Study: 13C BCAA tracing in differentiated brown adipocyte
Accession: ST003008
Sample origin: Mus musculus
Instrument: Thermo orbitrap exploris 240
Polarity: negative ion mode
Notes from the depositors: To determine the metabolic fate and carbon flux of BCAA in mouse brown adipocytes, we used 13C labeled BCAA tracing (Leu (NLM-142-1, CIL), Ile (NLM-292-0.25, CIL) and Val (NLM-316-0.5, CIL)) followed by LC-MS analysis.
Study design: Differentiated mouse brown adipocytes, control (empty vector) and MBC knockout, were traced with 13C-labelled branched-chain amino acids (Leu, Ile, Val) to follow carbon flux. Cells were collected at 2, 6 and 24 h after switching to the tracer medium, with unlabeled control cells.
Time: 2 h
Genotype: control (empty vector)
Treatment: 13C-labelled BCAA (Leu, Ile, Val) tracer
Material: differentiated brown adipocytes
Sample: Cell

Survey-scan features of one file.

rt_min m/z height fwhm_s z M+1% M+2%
8.21 236.9571 7.4e4 7 - - -
8.22 140.0119 5.1e5 7 - - -
8.22 610.1133 1.5e5 4 1 29 -
8.22 304.0182 1.1e5 7 - - -
8.22 518.9839 9.7e4 5 - - -
8.22 217.9892 8.1e4 7 - - -
8.24 222.0149 2.7e5 8 - - -
8.24 237.9886 9.5e4 7 - - -
8.27 259.0225 2.8e5 4 1 9 -
8.27 87.0087 1.9e5 6 - - -
8.27 254.9004 1.7e5 4 - - -
8.27 310.9576 1.6e5 3 - - -
8.27 425.0804 1.5e5 8 - - -
8.27 469.0266 1.4e5 2 - - -
8.27 293.9973 1.2e5 26 - - -
8.27 191.0267 1.1e5 11 - - -
8.27 195.0332 9.7e4 16 - - -
8.28 601.0094 5.1e5 2 - - -
8.28 294.9936 4.3e5 26 1 11 13
8.28 184.9857 3.0e5 3 - - -
8.28 622.9913 2.0e5 3 - - -
8.28 289.0101 2.0e5 2 - - -
8.28 136.1075 1.7e5 72 - - -
8.28 376.0295 1.1e5 2 - - -
8.28 495.9565 9.7e4 6 - - -
8.28 394.9778 6.8e4 4 - - -
8.29 119.0350 3.7e5 9 - - -
8.29 111.0200 1.1e5 178 - - -
8.31 313.9311 2.7e5 3 - - -
8.31 260.9758 9.4e4 21 - - -
8.35 527.9708 7.6e5 4 1 9 -
8.35 587.9793 4.9e5 4 1 22 13
8.35 408.9576 4.6e5 3 - - -
8.35 576.0276 2.1e5 3 - - -
8.35 263.4753 2.1e5 3 2 16 -
8.35 549.9527 2.0e5 4 - - -
8.35 293.4861 1.7e5 4 - - -
8.35 609.9611 1.6e5 4 - - -
8.35 516.9732 1.3e5 2 - - -
8.35 254.9004 1.3e5 5 - - -
8.35 422.0874 1.2e5 2 - - -
8.35 603.9550 1.2e5 3 - - -
8.35 310.9576 1.0e5 3 - - -
8.35 594.0381 1.0e5 3 - - -
8.35 583.9662 9.4e4 2 - - -
8.35 625.9477 8.2e4 4 - - -
8.36 136.9646 8.5e5 11 1 3 3
8.36 312.9190 4.5e5 3 - - -
8.36 119.0350 4.0e5 44 - - -
8.36 256.9705 1.7e5 4 - - -
8.36 191.0254 1.2e5 26 - - -
8.36 268.9705 8.3e4 3 - - -
8.36 212.9801 8.1e4 4 - - -
8.37 195.9058 6.4e5 16 - - -
8.37 164.0214 8.0e4 9 - - -
8.39 400.9555 1.0e5 4 - - -
8.40 313.9240 2.6e5 5 - - -
8.40 521.9835 2.6e5 4 - - -
8.40 742.0687 9.4e4 2 - - -
8.40 324.0832 8.9e4 9 - - -
8.40 235.9916 7.9e4 33 - - -
8.42 611.1449 9.7e5 3 1 21 -
8.42 242.0800 8.8e5 10 1 8 -
8.42 305.0689 2.7e5 4 2 22 -
8.42 633.1271 1.6e5 4 1 28 -
8.42 667.0647 1.6e5 3 - - -
8.42 333.0288 7.9e4 3 - - -
8.42 669.0594 7.5e4 3 - - -
8.43 168.0431 3.1e5 9 - - -
8.43 111.0088 3.1e5 11 - - -
8.43 87.0087 2.0e5 103 - - -
8.43 504.9435 1.5e5 3 - - -
8.44 372.9606 5.1e5 4 - - -
8.44 520.9995 4.7e5 3 1 11 -
8.44 502.9889 3.3e5 3 - - -
8.44 503.9729 2.6e5 3 - - -
8.44 564.9519 1.2e5 3 - - -
8.44 174.9374 1.1e5 5 - - -
8.44 542.9816 1.1e5 3 - - -
8.44 602.9903 1.1e5 3 - - -
8.44 455.9963 9.9e4 2 - - -
8.44 143.9156 9.4e4 16 - - -
8.44 394.9425 7.9e4 3 - - -
8.44 454.9514 6.8e4 3 - - -
8.46 298.9130 6.2e5 3 - - -
8.46 96.9601 5.6e5 9 - - -
8.46 372.9704 3.4e5 10 1 12 14
8.46 316.9235 3.4e5 3 - - -
8.46 314.9655 2.2e5 15 - - -
8.46 196.8949 1.6e5 14 - - -
8.46 518.9838 1.6e5 9 - - -
8.46 373.9445 1.4e5 4 - - -
8.46 270.9255 1.2e5 8 - - -
8.46 274.8725 9.1e4 8 - - -
8.46 252.9150 7.7e4 6 - - -
8.47 174.9469 4.0e5 18 - - -
8.47 371.9740 1.0e5 9 - - -
8.47 372.9128 9.0e4 3 - - -
8.48 234.9138 1.4e5 16 - - -
8.48 495.9566 8.5e4 7 - - -
8.50 195.9058 8.1e5 3 - - -
8.50 481.9772 1.9e5 3 - - -
8.50 497.9724 1.6e5 4 - - -
8.50 479.9617 1.3e5 6 - - -
8.50 480.9458 7.3e4 3 - - -
8.50 348.9115 7.0e4 9 - - -
8.51 323.9893 2.0e5 4 - - -
8.51 346.9335 1.4e5 2 - - -
8.51 273.8908 7.7e4 19 1 21 -
8.51 537.9785 7.4e4 3 - - -
8.52 252.9243 2.9e5 16 - - -
8.52 338.9883 2.1e5 7 - - -
8.52 322.9577 1.4e5 3 - - -
8.52 330.9018 1.2e5 15 1 18 -
8.52 353.9993 1.1e5 5 - - -
8.52 312.8913 8.9e4 11 - - -
8.54 201.0255 7.1e5 20 - - -
8.54 314.9080 5.2e5 3 - - -
8.54 388.9067 2.6e5 5 1 17 9
8.54 336.8775 1.5e5 3 - - -
8.54 176.9359 1.4e5 4 - - -
8.54 137.9406 7.0e4 16 - - -
8.55 274.8801 9.2e4 16 1 15 -
8.57 192.9114 2.6e5 26 - - -
8.57 254.8821 1.6e5 15 - - -
8.57 252.8842 1.6e5 15 - - -
8.58 195.9058 9.0e5 7 1 9 -
8.58 273.8832 2.6e5 16 1 8 5
8.58 154.9474 2.3e5 4 - - -
8.59 270.0031 1.1e5 51 - - -
8.61 201.0255 8.1e5 4 - - -
8.61 196.9028 1.4e5 17 - - -
8.61 240.8708 8.7e4 63 - - -
8.65 116.9286 5.9e5 23 - - -
8.65 117.9287 8.0e4 89 - - -
8.65 196.9045 7.2e4 22 - - -
8.69 166.9837 2.5e5 10 - - -
8.70 154.0622 3.7e5 12 1 7 -
8.72 255.1076 9.4e5 6 1 8 -
8.72 173.9575 4.9e5 7 - - -
8.72 369.1976 2.6e5 3 - - -
8.72 337.1108 2.3e5 7 1 13 -
8.72 347.2156 1.6e5 4 - - -
8.72 131.0826 1.4e5 5 - - -
8.72 315.1163 1.2e5 7 - - -
8.72 271.0815 9.9e4 5 - - -
8.72 397.1188 8.4e4 7 - - -
8.72 293.0634 8.4e4 7 - - -
8.72 451.2010 7.6e4 4 - - -
8.72 419.1135 7.5e4 7 - - -
8.72 331.0938 7.0e4 5 - - -
8.72 258.0820 6.8e4 5 - - -
8.76 116.9286 5.7e5 5 - - -
8.80 173.9574 4.7e5 5 - - -
8.80 320.0623 8.7e4 4 1 31 -
8.81 319.0636 1.1e6 5 1 2 7
8.81 196.9943 5.1e5 26 - - -
8.81 227.1014 4.2e5 7 1 9 -
8.81 287.1100 2.0e5 6 - - -
8.81 146.9660 1.3e5 6 - - -
8.81 309.1047 1.2e5 5 - - -
8.81 369.1126 1.1e5 7 1 16 -
8.81 313.1859 9.5e4 4 - - -
8.81 397.0404 9.1e4 4 - - -
8.83 278.0006 5.5e5 77 1 3 9
8.83 96.9696 2.3e5 5 - - -
8.83 179.0381 2.1e5 41 - - -
8.88 201.0255 1.1e6 17 - - -
8.88 116.9286 6.0e5 7 - - -
8.88 195.9058 5.1e5 6 - - -
8.92 203.0231 1.6e5 91 - - -
8.92 355.9774 1.4e5 75 - - -
8.92 304.1880 8.9e4 4 - - -
8.92 202.0290 7.4e4 86 - - -
8.94 173.9575 5.2e5 16 - - -
8.94 323.1461 9.4e4 5 - - -
8.95 173.1043 2.7e5 3 - - -
8.98 232.9247 7.4e5 25 - - -
8.98 195.9058 6.2e5 7 - - -
8.98 166.9837 3.2e5 18 - - -
8.98 179.0381 2.1e5 8 - - -
9.03 101.0244 2.2e5 11 - - -
9.03 202.0264 1.4e5 90 - - -
9.03 192.9553 7.8e4 25 - - -
9.05 232.9791 9.1e5 26 - - -
9.05 174.9547 3.7e5 30 - - -
9.07 154.9474 6.8e5 12 - - -
9.09 166.9837 3.3e5 7 - - -
9.10 247.9900 1.9e5 78 - - -
9.12 94.9806 2.4e5 45 - - -
9.12 121.0885 1.4e5 52 - - -
9.14 195.9058 6.2e5 11 - - -
9.17 154.9474 6.7e5 5 - - -
9.20 179.0381 2.2e5 9 - - -
9.24 154.9474 6.9e5 6 - - -
9.24 101.0244 2.2e5 14 - - -
9.25 195.9058 6.3e5 4 - - -
9.25 305.0233 9.7e4 71 - - -
9.27 161.0455 1.8e5 56 1 8 -
9.28 171.1027 8.2e4 169 - - -
